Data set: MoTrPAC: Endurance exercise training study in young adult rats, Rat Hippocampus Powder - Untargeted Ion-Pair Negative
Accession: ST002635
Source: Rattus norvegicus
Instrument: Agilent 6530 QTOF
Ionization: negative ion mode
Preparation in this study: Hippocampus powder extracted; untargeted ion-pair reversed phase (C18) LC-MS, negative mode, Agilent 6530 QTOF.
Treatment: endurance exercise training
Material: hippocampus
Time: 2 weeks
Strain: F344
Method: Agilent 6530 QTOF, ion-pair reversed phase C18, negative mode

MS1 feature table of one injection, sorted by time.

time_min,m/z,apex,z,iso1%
2.24,1033.989,1.2e3,-,-
2.26,370.080,2.1e3,-,-
2.26,547.148,1.2e3,-,-
2.26,710.043,1.2e3,-,-
2.28,130.944,3.3e3,-,-
2.28,634.059,1.8e3,-,-
2.28,458.102,1.2e3,-,-
2.28,638.976,1.2e3,-,-
2.29,634.067,1.5e3,-,-
2.29,540.105,1.4e3,-,-
2.29,376.098,1.4e3,-,-
2.29,468.054,1.1e3,-,-
2.29,424.137,1.0e3,-,-
2.31,628.042,2.4e3,-,-
2.31,546.041,1.9e3,-,-
2.31,517.138,1.5e3,-,-
2.31,288.077,1.3e3,-,-
2.33,523.157,3.5e3,-,-
2.33,452.083,2.5e3,-,-
2.33,494.109,2.1e3,-,-
2.33,610.066,1.8e3,-,-
2.33,552.060,1.6e3,-,-
2.33,616.092,1.3e3,-,-
2.33,658.112,1.3e3,-,-
2.33,612.045,1.2e3,-,-
2.34,600.249,2.9e3,-,-
2.34,529.176,1.8e3,-,-
2.34,117.929,1.8e3,-,-
2.34,470.055,1.6e3,-,-
2.34,699.117,1.6e3,-,-
2.34,617.113,1.3e3,-,-
2.34,763.144,9.4e2,-,-
2.36,605.160,2.4e3,-,-
2.36,612.203,2.3e3,-,-
2.36,567.190,2.3e3,-,-
2.36,623.131,1.9e3,-,-
2.36,694.205,1.7e3,-,-
2.36,705.130,1.7e3,-,-
2.36,536.219,1.5e3,-,-
2.36,687.161,1.4e3,-,-
2.36,543.126,1.4e3,-,-
2.36,644.180,1.4e3,-,-
2.36,614.200,1.2e3,-,-
2.36,479.147,1.2e3,-,-
2.36,423.081,1.1e3,-,-
2.36,727.172,1.0e3,-,-
2.36,776.208,1.0e3,-,-
2.36,379.174,1.0e3,-,-
2.36,698.119,9.7e2,-,-
2.36,457.123,9.3e2,-,-
2.38,625.201,4.1e3,1,32
2.38,359.151,3.9e3,-,-
2.38,589.319,3.8e3,1,28
2.38,447.173,3.1e3,-,-
2.38,130.088,3.0e3,-,-
2.38,359.003,2.9e3,-,-
2.38,665.303,2.4e3,-,-
2.38,671.324,2.3e3,-,-
2.38,558.162,2.3e3,-,-
2.38,541.128,2.2e3,-,-
2.38,360.999,2.1e3,-,-
2.38,412.113,2.1e3,-,-
2.38,647.183,2.1e3,1,61
2.38,595.338,1.9e3,-,-
2.38,524.264,1.8e3,-,-
2.38,855.368,1.8e3,-,-
2.38,688.187,1.7e3,-,-
2.38,459.125,1.7e3,-,-
2.38,747.307,1.5e3,-,-
2.38,707.203,1.5e3,-,-
2.38,708.313,1.5e3,-,-
2.38,807.179,1.5e3,-,-
2.38,683.274,1.4e3,-,-
2.38,677.342,1.4e3,-,-
2.38,867.321,1.4e3,-,-
2.38,576.156,1.4e3,-,-
2.38,718.254,1.3e3,-,-
2.38,827.219,1.3e3,-,-
2.38,765.278,1.2e3,-,-
2.38,700.223,1.2e3,-,-
2.38,570.144,1.2e3,-,-
2.38,659.138,1.2e3,-,-
2.38,618.223,1.1e3,-,-
2.38,770.180,1.1e3,-,-
2.38,388.054,1.1e3,-,-
2.38,446.066,1.1e3,-,-
2.38,980.297,1.0e3,-,-
2.38,852.193,1.0e3,1,72
2.38,744.193,1.0e3,-,-
2.38,771.298,9.7e2,-,-
2.38,535.108,9.7e2,-,-
2.39,402.159,4.2e3,-,-
2.39,441.153,3.9e3,-,-
2.39,696.273,3.8e3,-,-
2.39,512.227,3.8e3,1,42
2.39,289.185,3.8e3,-,-
2.39,714.246,3.2e3,1,57
2.39,442.262,3.1e3,-,-
2.39,472.125,3.1e3,-,-
2.39,583.299,2.4e3,-,-
2.39,720.265,2.4e3,-,-
2.39,212.091,2.3e3,-,-
2.39,543.199,2.2e3,-,-
2.39,530.199,2.2e3,-,-
2.39,453.192,2.0e3,-,-
2.39,432.075,1.9e3,-,-
2.39,569.185,1.9e3,-,-
2.39,536.059,1.9e3,-,-
2.39,559.163,1.8e3,-,-
2.39,564.182,1.7e3,-,-
2.39,448.195,1.7e3,-,-
2.39,665.159,1.6e3,-,-
2.39,854.167,1.5e3,-,-
2.39,682.252,1.5e3,-,-
2.39,736.376,1.5e3,-,-
2.39,606.180,1.5e3,-,-
2.39,571.197,1.4e3,-,-
2.39,454.215,1.4e3,-,-
2.39,674.145,1.3e3,-,-
2.39,753.326,1.3e3,-,-
2.39,759.257,1.2e3,-,-
2.39,722.263,1.2e3,-,-
2.39,637.240,1.1e3,-,-
2.39,878.251,1.1e3,-,-
2.39,849.352,1.1e3,-,-
2.39,523.054,1.1e3,-,-
2.39,594.083,1.0e3,-,-
2.39,758.236,1.0e3,-,-
2.39,616.221,1.0e3,-,-
2.41,702.294,3.6e3,1,46
2.41,631.219,3.3e3,1,28
2.41,365.169,3.1e3,-,-
2.41,554.128,3.0e3,-,-
2.41,594.230,2.8e3,-,-
2.41,555.235,2.7e3,-,-
2.41,643.175,2.6e3,-,-
2.41,325.066,2.2e3,-,-
2.41,662.187,2.0e3,-,-
2.41,649.193,1.9e3,-,-
2.41,490.098,1.9e3,-,-
2.41,676.232,1.9e3,-,-
2.41,701.100,1.8e3,-,-
2.41,611.178,1.8e3,-,-
2.41,565.181,1.7e3,-,-
2.41,645.171,1.6e3,-,-
2.41,725.174,1.5e3,-,-
2.41,784.296,1.5e3,-,-
2.41,778.278,1.5e3,-,-
2.41,931.354,1.4e3,-,-
2.41,815.266,1.3e3,-,-
2.41,606.272,1.3e3,-,-
2.41,802.266,1.2e3,-,-
2.41,670.216,1.1e3,-,-
2.41,465.145,1.1e3,-,-
2.41,824.399,1.0e3,-,-
2.41,325.985,1.0e3,-,-
2.41,629.157,9.7e2,-,-
2.41,713.222,9.5e2,-,-
2.43,430.077,3.5e3,-,-
2.43,512.081,2.8e3,-,-
2.43,591.120,1.4e3,-,-
2.43,574.101,1.3e3,-,-
2.43,540.043,1.3e3,-,-
2.43,599.141,1.2e3,-,-
2.43,653.202,1.1e3,-,-
2.43,342.989,1.1e3,-,-
2.43,701.190,1.1e3,-,-
2.43,484.163,1.1e3,-,-
2.43,518.100,1.1e3,-,-
2.43,783.110,1.1e3,-,-
2.44,560.147,1.8e3,-,-
2.44,618.060,1.3e3,-,-
2.44,696.125,1.3e3,-,-
2.44,787.132,1.2e3,-,-
2.44,681.136,1.2e3,-,-
2.44,729.185,1.1e3,-,-
2.44,583.155,9.8e2,-,-
2.44,630.037,9.7e2,-,-
2.46,576.111,2.9e3,-,-
2.46,534.075,2.3e3,-,-
2.46,401.052,2.3e3,-,-
2.46,543.051,2.1e3,-,-
2.46,572.100,1.9e3,-,-
2.46,99.926,1.5e3,-,-
2.46,514.076,1.4e3,-,-
2.46,585.100,1.3e3,-,-
2.46,436.096,1.2e3,-,-
2.46,545.047,1.0e3,-,-
2.46,132.924,9.8e2,-,-
2.46,582.130,9.7e2,-,-
2.48,509.114,3.2e3,1,33
2.48,516.992,1.8e3,-,-
2.48,616.084,1.7e3,-,-
2.48,610.065,1.4e3,-,-
2.48,528.069,1.4e3,-,-
2.48,464.988,1.2e3,-,-
2.48,443.002,1.2e3,-,-
2.49,423.034,2.6e3,-,-
2.49,441.007,2.6e3,-,-
2.49,483.055,1.4e3,-,-
